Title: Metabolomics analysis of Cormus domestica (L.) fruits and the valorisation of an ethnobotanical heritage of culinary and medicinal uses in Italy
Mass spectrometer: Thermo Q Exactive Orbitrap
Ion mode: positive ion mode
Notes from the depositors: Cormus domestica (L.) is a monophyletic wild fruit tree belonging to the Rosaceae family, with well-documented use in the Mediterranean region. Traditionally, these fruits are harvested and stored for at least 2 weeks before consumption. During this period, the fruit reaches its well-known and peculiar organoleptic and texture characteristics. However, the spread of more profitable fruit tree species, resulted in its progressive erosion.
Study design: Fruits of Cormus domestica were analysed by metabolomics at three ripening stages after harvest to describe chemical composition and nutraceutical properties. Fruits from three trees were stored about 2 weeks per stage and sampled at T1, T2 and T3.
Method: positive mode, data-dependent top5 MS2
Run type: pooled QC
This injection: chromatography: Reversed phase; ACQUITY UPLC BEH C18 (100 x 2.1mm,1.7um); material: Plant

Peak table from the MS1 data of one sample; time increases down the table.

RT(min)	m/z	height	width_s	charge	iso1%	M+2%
4.65	159.1014	4.3e6	3	-	-	-
4.65	370.1705	2.4e6	3	-	-	-
4.65	250.2010	2.2e6	3	-	-	-
4.65	177.1119	2.2e6	3	-	-	-
4.65	225.1482	2.1e6	4	-	-	-
4.65	352.2327	1.9e6	4	-	-	-
4.65	149.0959	1.7e6	4	-	-	-
4.65	135.1166	1.7e6	7	-	-	-
4.65	163.1115	1.2e6	5	-	-	-
4.65	335.1334	1.1e6	3	-	-	-
4.65	161.1323	1.0e6	4	-	-	-
4.65	189.1272	9.8e5	4	-	-	-
4.65	119.0854	9.7e5	6	-	-	-
4.65	281.0994	8.7e5	5	-	-	-
4.65	425.1566	8.6e5	3	-	-	-
4.65	289.0956	6.7e5	6	-	-	-
4.65	345.1307	6.3e5	5	-	-	-
4.65	324.2015	6.3e5	5	-	-	-
4.65	179.1428	5.7e5	3	-	-	-
4.66	387.2009	5.8e6	4	1	22	-
4.66	469.1676	2.6e6	4	1	22	-
4.66	183.0653	2.2e6	3	-	-	-
4.67	388.2538	5.6e6	3	-	-	-
4.67	294.1910	5.6e6	3	1	12	-
4.67	306.1909	4.8e6	3	-	-	-
4.67	393.2091	4.6e6	3	-	-	-
4.67	278.1597	3.2e6	3	-	-	-
4.67	407.1884	2.3e6	4	-	-	-
4.67	402.2331	2.2e6	3	-	-	-
4.67	416.2121	1.6e6	4	-	-	-
4.67	121.1010	1.5e6	28	-	-	-
4.67	287.0889	1.4e6	4	-	-	-
4.67	371.2272	1.2e6	3	-	-	-
4.67	299.0889	9.8e5	3	-	-	-
4.67	415.1935	9.3e5	7	-	-	-
4.67	316.2116	7.1e5	4	-	-	-
4.67	429.1707	5.9e5	3	-	-	-
4.67	231.1225	5.7e5	7	-	-	-
4.69	410.2622	4.3e6	4	1	19	-
4.69	378.2360	3.1e6	4	1	20	-
4.69	356.2541	2.6e6	4	1	20	-
4.69	421.1676	1.7e6	4	-	-	-
4.69	221.1144	1.6e6	7	-	-	-
4.69	169.0496	9.9e5	4	-	-	-
4.69	244.1905	8.8e5	5	-	-	-
4.69	396.2467	6.7e5	4	-	-	-
4.69	177.0545	6.5e5	5	-	-	-
4.69	299.1827	5.7e5	13	-	-	-
4.70	377.0840	6.0e6	4	-	-	-
4.70	251.0888	3.9e6	3	-	-	-
4.70	245.1858	3.3e6	3	-	-	-
4.70	125.0388	3.1e6	202	-	-	-
4.70	274.1647	2.7e6	3	-	-	-
4.70	355.1021	2.3e6	3	-	-	-
4.70	209.1534	1.7e6	9	-	-	-
4.70	246.1333	1.1e6	3	-	-	-
4.71	211.1301	6.1e6	4	-	-	-
4.71	153.1272	4.6e6	4	-	-	-
4.71	249.1097	3.7e6	5	1	13	-
4.71	272.1854	3.3e6	5	-	-	-
4.71	244.1541	2.1e6	5	-	-	-
4.73	300.1803	2.7e6	3	-	-	-
4.73	277.1044	2.6e6	3	-	-	-
4.73	287.1487	2.2e6	4	-	-	-
4.73	272.1490	1.7e6	3	-	-	-
4.73	255.1216	1.0e6	6	-	-	-
4.74	213.1093	1.9e6	3	-	-	-
4.74	411.1985	1.8e6	4	-	-	-
4.74	285.1306	1.6e6	5	-	-	-
4.74	263.0888	1.2e6	4	-	-	-
4.74	95.0854	9.6e5	24	-	-	-
4.74	295.1514	8.4e5	4	-	-	-
4.74	241.1061	5.8e5	15	-	-	-
4.76	127.0751	1.4e6	7	-	-	-
4.76	389.2165	1.1e6	3	-	-	-
4.77	173.1534	4.3e6	3	-	-	-
4.77	373.1829	3.7e6	4	1	16	-
4.77	353.1567	3.2e6	4	1	18	-
4.77	191.1639	2.9e6	3	-	-	-
4.77	237.1094	1.7e6	11	-	-	-
4.77	155.1428	1.4e6	3	-	-	-
4.77	137.1323	1.0e6	3	-	-	-
4.77	130.9650	7.9e5	24	-	-	-
4.78	183.0914	3.0e6	3	-	-	-
4.78	235.0938	2.3e6	4	-	-	-
4.78	229.1043	1.3e6	3	-	-	-
4.78	213.1119	8.8e5	3	-	-	-
4.78	195.1015	8.5e5	5	-	-	-
4.78	221.0782	8.5e5	8	-	-	-
4.80	181.0829	2.1e6	18	-	-	-
4.80	288.1803	1.7e6	5	-	-	-
4.80	259.0705	1.6e6	6	-	-	-
4.80	254.1150	5.9e5	5	-	-	-
4.81	306.1908	4.4e6	4	-	-	-
4.81	278.1596	3.2e6	4	-	-	-
4.81	141.0908	2.2e6	102	1	10	-
4.81	265.1044	2.0e6	6	-	-	-
4.81	299.0889	1.4e6	3	-	-	-
4.81	260.1490	1.2e6	4	-	-	-
4.81	232.1541	1.2e6	5	-	-	-
4.81	204.1228	1.1e6	4	-	-	-
4.81	334.2221	7.3e5	5	-	-	-
4.81	292.2115	6.6e5	3	-	-	-
4.81	292.1752	5.9e5	11	-	-	-
4.81	367.1724	5.7e5	24	-	-	-
4.81	211.0573	5.4e5	3	-	-	-
4.82	191.0676	3.8e6	4	-	-	-
4.82	269.1357	3.6e6	3	-	-	-
4.82	109.0647	2.6e6	6	-	-	-
4.82	300.1802	2.1e6	4	-	-	-
4.82	277.1044	2.1e6	4	-	-	-
4.82	505.2251	9.3e5	5	-	-	-
4.82	413.1779	5.4e5	8	-	-	-
4.84	345.1153	1.9e6	4	-	-	-
4.84	293.1356	9.7e5	10	-	-	-
4.84	183.0622	8.2e5	6	-	-	-
4.84	316.2116	6.9e5	7	-	-	-
4.84	409.1828	5.5e5	3	-	-	-
4.85	498.3645	1.3e6	3	-	-	-
4.85	231.0494	7.8e5	4	-	-	-
4.86	207.0989	5.0e6	4	-	-	-
4.86	167.1065	3.5e6	6	1	11	-
4.86	230.1748	2.5e6	3	-	-	-
4.86	125.0959	2.5e6	4	-	-	-
4.86	227.0886	2.4e6	3	-	-	-
4.86	302.1960	1.4e6	4	-	-	-
4.86	417.2091	9.4e5	8	-	-	-
4.86	173.0809	8.0e5	4	-	-	-
4.88	274.2011	6.5e6	3	1	14	-
4.88	139.0752	5.0e6	5	-	-	-
4.88	211.1324	4.3e6	4	-	-	-
4.88	244.1541	3.2e6	4	-	-	-
4.88	111.0803	3.0e6	4	-	-	-
4.88	246.1698	2.9e6	3	-	-	-
4.88	285.1306	2.6e6	5	-	-	-
4.88	279.1201	2.2e6	4	-	-	-
4.88	297.1307	1.8e6	11	-	-	-
4.88	153.1272	1.8e6	5	-	-	-
4.88	229.0857	1.6e6	14	-	-	-
4.88	135.1166	1.4e6	5	-	-	-
4.88	229.1433	1.3e6	4	-	-	-
4.88	167.0703	1.2e6	7	-	-	-
4.88	147.1166	1.2e6	3	-	-	-
4.88	193.1224	8.6e5	5	-	-	-
4.88	193.0860	8.1e5	3	-	-	-
4.88	199.0965	7.0e5	7	-	-	-
4.88	404.1547	6.4e5	3	-	-	-
4.88	255.0837	5.5e5	5	-	-	-
4.89	223.0937	3.0e6	5	-	-	-
4.89	373.1830	2.8e6	3	-	-	-
4.89	239.0887	2.7e6	7	1	14	-
4.89	249.1095	2.7e6	7	-	-	-
4.89	305.0653	1.6e6	3	-	-	-
4.89	217.1069	1.3e6	7	-	-	-
4.89	297.1671	8.4e5	10	-	-	-
4.89	262.1647	7.1e5	13	-	-	-
4.90	211.0936	1.7e6	4	-	-	-
4.90	116.1068	1.3e6	5	-	-	-
4.90	411.1986	8.2e5	3	-	-	-
4.92	253.1407	2.7e6	3	-	-	-
4.92	265.0229	1.6e6	155	-	-	-
4.92	253.1043	1.6e6	12	-	-	-
4.92	283.1516	8.5e5	6	-	-	-
4.92	273.1306	6.6e5	3	-	-	-
4.92	199.1313	5.5e5	9	-	-	-
4.93	432.2799	5.1e6	3	-	-	-
4.93	251.0887	4.5e6	4	-	-	-
4.93	437.2353	3.6e6	3	-	-	-
4.93	246.1333	2.8e6	3	-	-	-
4.93	229.1069	2.1e6	3	-	-	-
4.93	209.1534	8.9e5	4	-	-	-
4.95	491.2094	3.3e6	3	-	-	-
4.95	292.2305	2.4e6	3	-	-	-
4.95	311.1938	1.7e6	3	-	-	-
4.95	451.2145	1.7e6	3	-	-	-
4.95	446.2591	1.7e6	3	-	-	-
4.95	465.1938	1.7e6	3	-	-	-
4.95	469.2275	1.5e6	3	-	-	-
4.95	303.2215	1.4e6	3	-	-	-
4.95	411.1623	1.0e6	3	-	-	-
4.96	114.0912	6.5e6	4	-	-	-
4.96	196.0027	3.8e6	195	-	-	-
4.96	260.2330	3.1e6	3	-	-	-
4.96	136.9894	2.1e6	195	-	-	-
4.96	257.1720	1.4e6	7	-	-	-
4.96	153.0336	1.2e6	217	-	-	-
4.96	169.0497	6.0e5	4	-	-	-
4.96	247.0123	5.9e5	92	-	-	-
4.96	235.1902	5.6e5	7	-	-	-
4.97	251.1251	4.4e6	4	1	12	21
4.97	211.1328	2.6e6	4	-	-	-
4.97	274.2010	2.2e6	3	-	-	-
4.97	197.1172	2.0e6	4	-	-	-
4.97	115.0388	1.9e6	55	-	-	-
4.99	294.1910	5.3e6	4	1	14	-
4.99	188.1279	5.0e6	3	-	-	-
4.99	277.1045	2.2e6	3	-	-	-
4.99	255.1225	2.0e6	4	-	-	-
4.99	142.1225	1.5e6	3	-	-	-
4.99	471.3537	1.3e6	3	-	-	-
4.99	593.2199	1.3e6	5	-	-	-
4.99	202.1436	1.3e6	3	-	-	-
4.99	415.1936	1.3e6	5	-	-	-
4.99	287.0890	1.2e6	3	-	-	-
4.99	181.1221	1.2e6	6	-	-	-
4.99	300.1802	1.1e6	3	-	-	-
4.99	266.1596	1.1e6	4	-	-	-
4.99	467.1433	9.7e5	3	-	-	-
4.99	291.1199	7.9e5	6	-	-	-
4.99	353.2167	6.2e5	3	-	-	-
4.99	314.1958	5.6e5	6	-	-	-
5.00	400.2174	5.3e6	3	1	16	-
5.00	302.1960	4.0e6	6	1	17	-
5.00	274.1647	3.8e6	9	1	15	-
5.00	375.1986	2.0e6	4	-	-	-
5.00	127.0752	1.7e6	12	-	-	-
5.00	209.0780	1.6e6	4	-	-	-
5.00	221.1144	7.8e5	4	-	-	-
5.00	149.0596	5.6e5	5	-	-	-
5.01	279.1201	5.1e6	6	1	16	-
5.01	163.0387	1.8e6	5	-	-	-
5.01	597.1423	1.4e6	3	-	-	-
5.01	257.1381	1.3e6	6	-	-	-
5.01	187.0964	1.1e6	7	-	-	-
5.03	207.1377	1.8e6	7	-	-	-
5.03	111.1167	1.7e6	4	-	-	-
5.03	273.0756	1.4e6	2	-	-	-
5.03	245.0918	1.2e6	3	-	-	-
5.03	195.0652	1.2e6	5	-	-	-
5.03	131.0337	1.2e6	3	-	-	-
5.03	375.0497	7.9e5	3	-	-	-
5.03	130.0649	7.7e5	3	-	-	-
5.03	247.1302	7.6e5	5	-	-	-
5.04	313.1619	5.3e6	4	1	14	-
5.04	366.2119	4.2e6	3	-	-	-
5.04	387.1412	1.3e6	3	-	-	-
5.05	563.2095	5.9e6	5	1	28	7
5.05	285.1306	4.9e6	3	1	11	-
5.05	251.1251	4.2e6	4	-	-	-
5.05	274.2010	1.7e6	4	-	-	-
5.05	133.1010	1.7e6	4	-	-	-
5.05	307.1150	1.4e6	4	-	-	-
5.05	331.1537	1.3e6	3	-	-	-
5.05	308.2065	9.4e5	6	-	-	-
5.05	558.2540	8.1e5	4	-	-	-
5.05	267.1678	7.2e5	5	-	-	-
5.05	130.9650	6.5e5	9	-	-	-
5.05	302.1596	6.3e5	4	-	-	-
5.07	435.1281	1.6e6	5	1	27	-
5.07	123.0438	7.7e5	48	-	-	-
5.07	299.1466	6.0e5	5	-	-	-
5.08	438.0849	1.0e6	3	-	-	-
5.09	264.1440	5.6e6	9	1	11	-
5.09	299.1827	1.9e6	3	-	-	-
5.09	455.1311	1.7e6	3	-	-	-
5.09	257.0419	1.1e6	11	-	-	-
5.09	501.1272	9.4e5	3	-	-	-
5.09	181.0285	9.4e5	197	-	-	-
5.09	260.1855	8.5e5	4	-	-	-
5.09	213.1117	5.5e5	7	-	-	-
5.11	357.1516	1.5e6	8	-	-	-
5.11	219.1003	1.2e6	5	-	-	-
5.11	331.1724	1.1e6	4	-	-	-
5.11	153.0544	8.2e5	29	-	-	-
5.11	303.0386	7.7e5	10	-	-	-
5.11	130.9649	7.2e5	3	-	-	-
5.12	213.1457	4.8e6	3	-	-	-
5.12	173.1534	3.7e6	3	-	-	-
5.12	341.1568	3.6e6	7	1	15	-
5.12	279.1201	2.2e6	4	-	-	-
5.12	302.1960	1.5e6	3	-	-	-
5.12	155.1428	1.4e6	6	-	-	-
5.12	355.1723	1.3e6	6	-	-	-
5.12	274.1646	1.0e6	4	-	-	-
5.12	146.0598	1.0e6	5	-	-	-
5.12	336.2013	8.9e5	4	-	-	-
5.12	137.1323	8.8e5	5	-	-	-
5.12	295.1150	8.6e5	9	-	-	-
5.12	364.2325	8.0e5	5	-	-	-
5.12	191.1639	6.7e5	6	-	-	-
5.14	278.2113	4.7e6	2	-	-	-
5.14	283.1514	3.3e6	4	1	12	-
5.14	405.1727	2.1e6	4	-	-	-
5.14	379.0996	1.7e6	3	-	-	-
5.14	400.2173	8.8e5	3	-	-	-
5.14	306.2273	8.5e5	3	-	-	-
5.15	218.1384	3.3e6	3	-	-	-
5.15	197.1171	2.7e6	5	1	12	-
5.15	239.0887	1.7e6	4	-	-	-
5.15	246.1697	1.7e6	4	-	-	-
5.15	137.0959	1.6e6	7	-	-	-
5.15	374.1441	1.5e6	3	-	-	-
5.15	201.1120	1.4e6	4	-	-	-
5.15	215.1276	1.4e6	5	-	-	-
5.16	294.1910	6.5e6	3	1	14	-
5.16	476.3062	3.3e6	3	-	-	-
5.16	481.2615	2.7e6	3	-	-	-
5.16	273.0755	1.8e6	3	-	-	-
5.16	457.1101	1.8e6	6	-	-	-
5.16	266.1596	1.7e6	3	-	-	-
5.16	287.0889	8.2e5	3	-	-	-
5.16	257.1720	7.6e5	5	-	-	-
5.18	509.2200	1.6e6	3	-	-	-
5.18	495.2413	1.5e6	3	-	-	-
5.18	504.2645	1.2e6	3	-	-	-
5.19	169.0857	3.0e6	10	1	10	-
5.19	517.2250	2.9e6	3	-	-	-
5.19	309.1306	1.7e6	7	-	-	-
5.19	297.1307	1.6e6	5	-	-	-
5.19	127.0750	1.3e6	3	-	-	-
5.19	512.2698	1.2e6	3	-	-	-
5.19	332.2064	9.6e5	6	-	-	-
5.19	130.9649	7.1e5	8	-	-	-
5.19	304.1753	5.5e5	7	-	-	-
5.20	227.1276	3.4e6	4	1	15	-
5.20	579.1705	2.2e6	3	-	-	-
5.20	411.1985	2.0e6	6	1	21	-
5.20	389.2166	1.8e6	3	-	-	-
5.20	331.1725	8.2e5	3	-	-	-
5.20	320.2065	5.4e5	6	-	-	-
5.22	249.1114	4.8e6	3	1	17	-
5.22	364.1963	4.4e6	3	1	18	-
5.22	121.1010	2.7e6	5	-	-	-
5.22	575.2095	2.0e6	5	-	-	-
5.22	209.1534	2.0e6	5	-	-	-
5.22	211.1298	1.7e6	11	-	-	-
5.22	171.1377	1.2e6	7	-	-	-
5.22	438.2570	1.2e6	4	-	-	-
5.22	202.1435	1.1e6	4	-	-	-
5.22	272.1854	9.8e5	5	-	-	-
5.22	255.1563	9.6e5	7	-	-	-
5.22	244.1541	8.5e5	7	-	-	-
5.22	385.1255	7.4e5	3	-	-	-
5.22	431.1221	7.3e5	3	-	-	-
5.22	149.0959	6.9e5	7	-	-	-
5.22	406.2309	6.5e5	3	-	-	-
5.23	131.0337	7.9e5	4	-	-	-
5.24	213.1092	2.7e6	4	-	-	-
5.24	461.1989	2.5e6	4	-	-	-
5.24	357.1517	1.3e6	5	-	-	-
5.24	172.1330	1.2e6	15	-	-	-
5.24	352.2326	1.0e6	4	-	-	-
5.24	145.1221	7.0e5	3	-	-	-
5.24	409.1830	5.7e5	3	-	-	-
5.26	290.1960	6.0e6	6	1	12	-
5.26	127.1116	3.9e6	4	-	-	-
5.26	262.1647	2.2e6	7	-	-	-
5.26	324.2014	1.8e6	4	-	-	-
5.26	127.0751	1.5e6	7	-	-	-
5.26	177.0544	1.4e6	3	-	-	-
5.26	307.1749	1.2e6	3	-	-	-
5.26	505.2039	1.1e6	5	-	-	-
5.26	345.1307	8.8e5	5	-	-	-
5.26	113.0959	6.5e5	7	-	-	-
5.27	285.1307	3.9e6	4	-	-	-
5.27	345.1517	1.9e6	5	-	-	-
5.27	419.2248	1.4e6	5	-	-	-
5.27	207.1377	1.3e6	4	-	-	-
5.27	279.1701	1.3e6	3	-	-	-
5.27	308.2065	1.0e6	4	-	-	-
5.27	265.1408	7.3e5	7	-	-	-
5.27	439.2169	6.4e5	3	-	-	-
5.27	276.1804	6.2e5	8	-	-	-
5.28	197.1171	5.5e6	4	-	-	-
5.28	219.0991	2.9e6	4	-	-	-
5.28	253.1043	1.6e6	5	-	-	-
5.28	281.0994	9.8e5	4	-	-	-
5.30	181.0830	2.4e6	6	-	-	-
5.30	523.3462	2.0e6	4	-	-	-
5.30	491.3199	1.1e6	4	-	-	-
5.30	469.3381	1.0e6	4	-	-	-
5.30	336.2377	8.5e5	3	-	-	-
5.30	284.1854	8.2e5	6	-	-	-
5.30	159.1014	7.9e5	6	-	-	-
5.30	276.1440	6.1e5	3	-	-	-
5.30	182.1901	5.6e5	6	-	-	-
5.31	173.9847	1.8e6	179	-	-	-
5.31	171.9788	1.6e6	106	-	-	-
5.31	213.1456	1.6e6	8	-	-	-
5.31	225.1119	1.6e6	4	-	-	-
5.31	139.9527	1.1e6	30	-	-	-
5.31	261.1095	9.7e5	6	-	-	-
5.31	90.9765	9.7e5	51	-	-	-
5.31	256.1540	8.2e5	6	-	-	-
5.31	545.1989	7.6e5	6	-	-	-
5.31	173.9772	6.6e5	69	-	-	-
5.31	331.1534	5.9e5	3	-	-	-
5.33	331.1362	1.0e6	3	-	-	-
5.33	413.1779	1.0e6	4	-	-	-
5.33	149.0595	7.9e5	3	-	-	-
5.33	269.0993	6.7e5	3	-	-	-
5.33	375.1986	6.5e5	3	-	-	-
5.34	163.0387	4.8e6	3	-	-	-
5.34	430.1342	4.7e6	3	-	-	-
5.34	131.0337	4.5e6	3	-	-	-
5.34	215.0548	3.2e6	3	-	-	-
5.34	233.0654	1.8e6	3	-	-	-
5.34	195.0641	1.7e6	7	-	-	-
5.34	251.0547	1.6e6	3	-	-	-
5.34	428.1184	1.4e6	3	-	-	-
